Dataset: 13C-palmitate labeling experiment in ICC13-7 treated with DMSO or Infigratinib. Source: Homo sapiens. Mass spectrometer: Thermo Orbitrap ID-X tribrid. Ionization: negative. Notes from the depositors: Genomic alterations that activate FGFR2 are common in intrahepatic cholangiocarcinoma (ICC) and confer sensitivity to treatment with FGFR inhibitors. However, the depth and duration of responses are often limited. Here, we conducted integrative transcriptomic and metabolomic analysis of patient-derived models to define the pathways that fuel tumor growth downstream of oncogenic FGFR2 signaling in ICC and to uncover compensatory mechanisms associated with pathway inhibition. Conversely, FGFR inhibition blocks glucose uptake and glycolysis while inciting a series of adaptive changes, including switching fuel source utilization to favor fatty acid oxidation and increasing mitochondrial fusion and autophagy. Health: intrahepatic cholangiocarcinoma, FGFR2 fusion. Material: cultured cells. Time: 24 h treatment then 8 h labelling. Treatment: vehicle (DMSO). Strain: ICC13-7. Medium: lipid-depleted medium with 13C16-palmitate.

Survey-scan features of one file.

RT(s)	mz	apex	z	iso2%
70	82.954	5.9e6	-	-
70	116.929	3.1e6	-	-
70	134.895	1.9e6	-	-
73	82.954	4.3e6	-	-
73	116.928	3.3e6	-	-
75	116.928	3.7e6	1	1
75	82.954	3.6e6	-	-
77	134.895	2.2e6	1	32
78	116.928	3.9e6	1	-
80	134.895	2.3e6	1	34
82	116.929	4.2e6	1	-
82	134.895	2.5e6	-	-
82	94.981	2.5e6	-	-
82	82.954	2.2e6	-	-
84	134.895	2.5e6	-	-
87	116.929	4.6e6	1	2
87	134.895	3.0e6	-	-
87	82.954	2.2e6	-	-
88	116.928	2.2e6	1	5
88	134.895	1.9e6	-	-
89	134.895	5.1e6	-	-
89	94.981	3.3e6	-	-
90	116.929	6.1e6	1	2
94	116.929	2.3e6	1	1
94	311.163	2.2e6	-	-
94	310.156	1.9e6	-	-
94	317.139	1.9e6	1	-
95	134.895	1.9e6	-	-
97	311.168	5.0e8	1	3
97	297.153	3.4e8	1	4
97	325.184	1.9e8	1	3
97	339.200	6.6e6	1	6
97	323.169	6.6e6	1	-
97	312.168	2.3e6	-	-
99	309.153	1.1e7	-	-
99	295.137	1.1e7	1	17
99	283.137	7.1e6	1	-
99	307.137	2.3e6	1	-
99	325.148	2.0e6	1	-
99	341.179	2.0e6	1	-
99	298.152	1.9e6	-	-
102	327.163	4.0e6	1	-
102	267.106	3.7e6	1	-
102	289.090	2.7e6	1	-
102	313.148	2.0e6	-	-
104	283.264	3.9e6	1	-
104	116.929	3.6e6	-	-
104	275.075	3.2e6	1	-
104	239.129	1.9e6	-	-
107	199.170	7.7e7	1	1
107	255.233	3.4e7	1	-
107	293.176	1.0e7	1	-
107	116.929	3.6e6	-	-
107	227.202	3.4e6	1	-
111	153.023	1.3e8	-	-
111	199.170	9.0e7	1	1
111	116.929	4.4e6	-	-
111	185.155	2.8e6	1	-
112	157.123	7.9e6	1	-
112	116.929	3.5e6	-	-
114	153.023	2.9e8	1	7
114	171.139	1.1e7	1	-
116	153.023	3.7e8	1	5
116	96.960	2.1e7	-	-
116	154.026	1.4e7	1	5
117	153.023	2.2e8	1	9
117	158.127	5.3e6	1	-
117	154.022	2.5e6	1	25
118	157.123	6.5e7	1	-
119	153.023	4.3e8	1	3
119	154.026	1.7e7	1	1
120	157.123	5.7e7	1	1
120	96.960	1.5e7	-	-
120	144.111	4.5e6	1	1
121	157.123	2.3e7	1	1
121	144.111	3.4e6	1	1
122	153.023	2.1e8	1	3
122	143.108	1.2e8	1	-
122	157.123	4.1e7	1	1
122	144.111	1.1e7	1	-
122	112.986	1.1e7	1	1
122	68.996	2.2e6	-	-
123	116.929	3.4e6	-	-
124	143.108	1.2e8	1	-
124	112.986	9.8e6	1	-
124	171.103	2.8e6	-	-
125	141.092	3.9e6	1	2
125	144.111	2.0e6	-	-
126	129.056	2.7e7	1	-
126	157.123	1.6e7	1	-
126	129.092	1.1e7	-	-
126	181.123	1.9e6	-	-
127	129.056	2.6e7	1	-
127	129.092	1.2e7	-	-
127	112.986	6.0e6	-	-
129	129.092	3.7e7	1	-
129	137.024	1.8e7	-	-
129	157.123	9.0e6	-	-
129	144.111	6.6e6	-	-
129	130.095	3.7e6	1	-
129	181.123	2.9e6	1	-
131	129.056	5.3e7	1	-
131	129.092	5.3e7	1	-
131	116.929	5.9e6	-	-
131	171.103	2.4e6	-	-
131	307.112	2.2e6	1	-
131	134.895	2.0e6	-	-
131	129.092	3.3e7	1	-
131	153.023	2.1e7	1	-
131	112.986	3.7e6	-	-
131	130.059	3.1e6	1	-
133	137.024	1.5e8	1	-
133	139.007	1.4e7	-	-
133	199.007	1.1e7	1	-
133	138.028	1.1e7	1	1
134	137.024	1.5e8	1	-
134	129.056	3.1e7	1	1
134	139.007	1.9e7	1	-
135	153.023	1.1e7	-	-
136	139.007	5.9e7	1	8
136	116.929	3.7e6	-	-
137	139.007	9.6e7	1	6
137	129.056	1.9e7	-	-
137	96.960	1.4e7	-	-
137	138.028	8.9e6	1	-
138	137.024	1.2e8	1	1
138	115.076	3.9e6	-	-
138	140.010	2.8e6	-	-
138	116.928	2.6e6	-	-
139	139.007	1.1e8	1	5
139	93.035	1.5e7	-	-
139	147.085	1.9e6	1	3
140	139.007	9.1e7	1	6
140	171.012	2.3e6	1	4
141	115.076	6.6e7	1	-
142	139.007	9.2e7	1	-
142	115.076	7.8e7	1	-
143	115.076	1.2e8	1	-
144	139.007	5.0e7	-	-
144	137.024	3.4e7	1	-
144	129.056	1.0e7	-	-
144	116.080	7.4e6	1	-
146	115.076	1.8e8	1	-
146	116.080	1.2e7	1	1
146	295.097	9.0e6	1	4
146	129.092	3.4e6	-	-
146	139.007	5.1e7	-	-
146	137.024	2.0e7	-	-
146	129.056	4.6e6	-	-
148	115.076	2.1e8	1	-
148	116.080	1.4e7	1	1
148	149.061	3.3e6	1	-
149	115.076	7.2e7	1	1
149	139.007	1.7e7	-	-
149	137.024	1.3e7	-	-
150	115.076	1.2e8	1	1
150	137.024	1.8e7	-	-
150	143.108	2.2e6	-	-
151	129.056	2.4e6	1	-
152	139.007	1.4e7	1	1
152	116.928	4.5e6	-	-
152	115.040	3.3e6	-	-
153	115.076	2.5e7	1	-
153	137.024	9.0e6	1	-
153	139.007	7.2e6	1	1
154	115.076	4.4e7	1	-
154	137.024	1.3e7	1	-
154	116.928	4.6e6	-	-
154	129.056	2.7e6	-	-
154	121.029	2.3e6	1	-
155	139.007	8.9e6	-	-
155	129.056	2.0e6	-	-
156	116.929	4.8e6	-	-
156	121.029	2.8e6	1	-
156	172.098	2.0e6	1	-
157	137.024	5.1e6	1	-
157	116.080	2.2e6	1	-
159	137.024	9.2e6	-	-
159	116.928	5.1e6	-	-
159	172.098	2.9e6	1	-
159	124.991	1.9e6	1	-
159	139.007	2.2e6	1	8
161	139.007	3.9e6	1	4
161	101.061	3.1e6	1	-
162	115.076	2.6e7	1	-
163	204.981	4.4e7	1	4
163	116.929	4.5e6	-	-
163	353.049	2.8e6	-	-
165	101.061	1.9e7	1	-
165	137.024	4.9e6	-	-
165	126.936	2.5e6	1	61
166	101.061	3.5e6	1	2
166	126.936	2.0e6	1	76
167	101.061	2.2e7	1	-
167	115.076	1.5e7	1	-
167	116.929	4.9e6	-	-
170	101.061	1.5e7	1	-
170	353.049	1.0e7	-	-
170	115.051	1.9e6	1	6
172	115.076	1.2e7	-	-
172	94.981	3.0e6	-	-
175	116.929	4.8e6	-	-
175	137.024	3.5e6	-	-
175	115.076	2.2e6	-	-
177	115.076	8.7e6	1	-
178	91.022	3.4e6	1	3
178	83.050	3.0e6	1	-
179	116.929	1.9e6	-	-
181	182.013	4.4e7	1	5
181	204.981	3.8e6	-	-
181	116.929	4.9e6	-	-
181	192.067	4.5e6	1	-
183	182.013	4.9e7	1	4
183	94.981	3.3e6	-	-
184	182.013	2.4e7	1	9
184	121.029	8.5e6	-	-
184	137.024	2.3e6	-	-
185	121.029	3.2e7	1	-
185	115.076	4.9e6	-	-
186	121.029	1.5e7	1	-
186	192.067	2.4e6	-	-
187	121.029	6.0e7	1	1
187	122.033	4.3e6	1	-
187	204.981	2.2e6	-	-
188	121.029	3.6e7	1	1
189	121.029	9.0e7	1	-
189	122.033	6.7e6	1	-
190	121.029	5.3e7	1	1
192	122.033	8.2e6	1	-
192	121.029	1.0e8	1	-
194	122.033	5.5e6	1	-
196	182.013	1.1e7	1	3
196	116.929	5.6e6	-	-
196	94.981	2.7e6	-	-
197	121.029	6.6e6	1	-
197	182.013	2.9e6	1	12
198	121.029	2.0e7	1	-
198	178.051	2.3e6	1	-
198	115.076	2.3e6	-	-
199	182.013	9.3e6	-	-
200	110.976	1.0e7	1	4
200	116.929	5.0e6	1	3
201	121.029	3.9e6	-	-
201	182.013	2.2e6	-	-
203	110.976	1.2e7	1	3
203	116.929	5.9e6	1	2
205	121.029	1.3e7	-	-
205	182.013	9.4e6	1	3
205	116.929	5.2e6	-	-
207	121.041	2.0e7	-	-
207	87.009	7.1e6	-	-
207	85.030	4.6e6	-	-
207	186.114	2.6e6	1	-
207	191.028	2.3e6	2	-
208	121.041	3.3e7	-	-
208	190.054	2.7e6	1	-
208	116.928	2.3e6	1	-
209	121.041	5.2e6	-	-
209	94.981	3.2e6	-	-
209	287.150	2.6e6	1	-
210	175.043	1.9e6	-	-
211	134.047	2.2e6	1	-
212	121.029	4.3e6	1	-
212	116.929	3.6e6	1	-
214	121.029	3.9e6	1	-
214	182.013	3.6e6	-	-
214	94.981	3.4e6	-	-
214	116.929	3.4e6	-	-
216	116.929	3.4e6	-	-
216	94.981	3.3e6	-	-
217	175.043	2.2e6	-	-
219	121.029	2.8e6	1	-
219	116.928	2.3e6	-	-
220	116.929	3.4e6	-	-
220	94.981	3.1e6	-	-
221	121.029	3.2e6	1	-
221	182.013	3.2e6	-	-
221	116.929	2.1e6	-	-
222	116.929	3.4e6	-	-
223	116.928	2.0e6	-	-
224	116.929	3.3e6	-	-
224	121.029	3.0e6	-	-
224	182.013	2.7e6	-	-
225	121.029	2.5e6	-	-
225	175.043	2.1e6	-	-
225	116.928	1.9e6	-	-
227	116.929	3.3e6	-	-
227	121.029	3.1e6	-	-
229	121.029	3.0e6	-	-
229	94.981	3.0e6	-	-
230	121.029	2.0e6	-	-
232	116.929	3.3e6	1	2
232	182.013	2.3e6	-	-
232	175.043	2.1e6	1	-
233	94.981	2.9e6	-	-
233	121.029	2.9e6	-	-
238	116.929	3.3e6	1	-
239	121.029	2.7e6	-	-
241	116.929	3.3e6	1	-
241	175.043	2.2e6	-	-
245	94.981	3.0e6	-	-
248	116.929	3.1e6	-	-
248	175.043	2.3e6	-	-
255	116.929	3.2e6	-	-
255	175.043	2.4e6	-	-
258	94.981	2.8e6	-	-
260	116.928	2.9e6	-	-
260	94.981	2.8e6	-	-
263	116.929	2.8e6	-	-
265	116.929	2.8e6	-	-
265	94.981	2.6e6	-	-
265	115.040	1.9e6	1	-
267	115.040	2.3e6	-	-
268	115.040	2.2e6	-	-
269	94.981	2.7e6	-	-
270	115.040	3.0e6	-	-
270	116.929	2.7e6	-	-
274	115.040	3.3e6	1	-
275	115.040	3.1e6	1	-
275	175.043	2.6e6	-	-
276	115.040	3.4e6	1	-
276	94.981	2.6e6	-	-
277	115.040	3.2e6	1	1
277	116.928	2.5e6	-	-
279	115.040	2.5e6	1	1
281	115.040	3.0e6	-	-
281	175.043	2.6e6	-	-
281	116.929	2.6e6	-	-
285	116.929	2.5e6	-	-
286	115.040	2.0e6	-	-
287	175.043	2.9e6	1	-
287	94.981	2.8e6	-	-
287	116.929	2.7e6	1	-
290	175.043	2.9e6	-	-
290	116.929	2.8e6	1	-
290	115.040	2.1e6	-	-
292	94.981	2.9e6	-	-
295	175.043	3.3e6	1	-
297	116.929	3.3e6	-	-
298	94.981	3.1e6	-	-
300	116.929	3.4e6	-	-
300	175.043	3.3e6	-	-
303	116.929	3.5e6	-	-
305	116.929	3.7e6	-	-
305	94.981	3.2e6	-	-
306	175.043	3.7e6	-	-
306	116.928	1.9e6	-	-
308	116.928	1.9e6	-	-
309	94.981	3.2e6	-	-
312	175.043	3.5e6	1	-
315	116.929	4.1e6	-	-
318	115.040	2.0e6	1	-
320	116.928	3.8e6	1	-
321	175.043	3.7e6	-	-
321	115.040	3.4e6	1	-
323	94.981	3.4e6	-	-
323	87.009	1.9e6	1	1
323	115.040	2.5e6	1	1
325	116.929	3.5e6	-	-
326	175.043	1.9e6	-	-
327	175.043	3.6e6	-	-
327	116.929	3.5e6	-	-
327	94.981	3.5e6	-	-
328	115.040	4.5e6	1	-
331	94.981	3.5e6	-	-
332	115.040	4.1e6	1	-
332	175.043	3.9e6	1	-
334	116.929	3.4e6	-	-
339	175.043	4.1e6	-	-
340	94.981	3.9e6	-	-
340	116.928	3.0e6	1	-
342	116.929	3.3e6	1	-
343	115.040	2.8e6	1	-
345	178.051	5.3e6	-	-
345	175.043	4.4e6	1	3
345	115.040	2.0e6	1	-
347	178.051	7.2e6	1	1
348	180.058	5.1e6	1	-
349	178.051	1.0e7	1	-
349	116.928	3.0e6	-	-
350	180.058	3.8e6	1	-
350	115.040	2.1e6	-	-
351	180.058	5.8e6	1	1
351	116.929	2.9e6	-	-
352	178.051	4.6e6	1	1
353	218.103	1.9e7	1	-
353	175.043	4.5e6	-	-
354	178.051	9.8e6	1	1
356	175.043	4.4e6	-	-
356	94.981	4.1e6	-	-
356	180.058	3.8e6	-	-
356	116.929	2.8e6	-	-
358	219.107	2.0e6	1	-
360	94.981	3.7e6	-	-
360	116.929	2.6e6	1	-
360	207.069	2.4e6	1	-
362	175.043	4.3e6	-	-
362	116.929	2.6e6	1	-
362	132.012	2.0e6	1	5
367	132.012	2.6e6	1	-
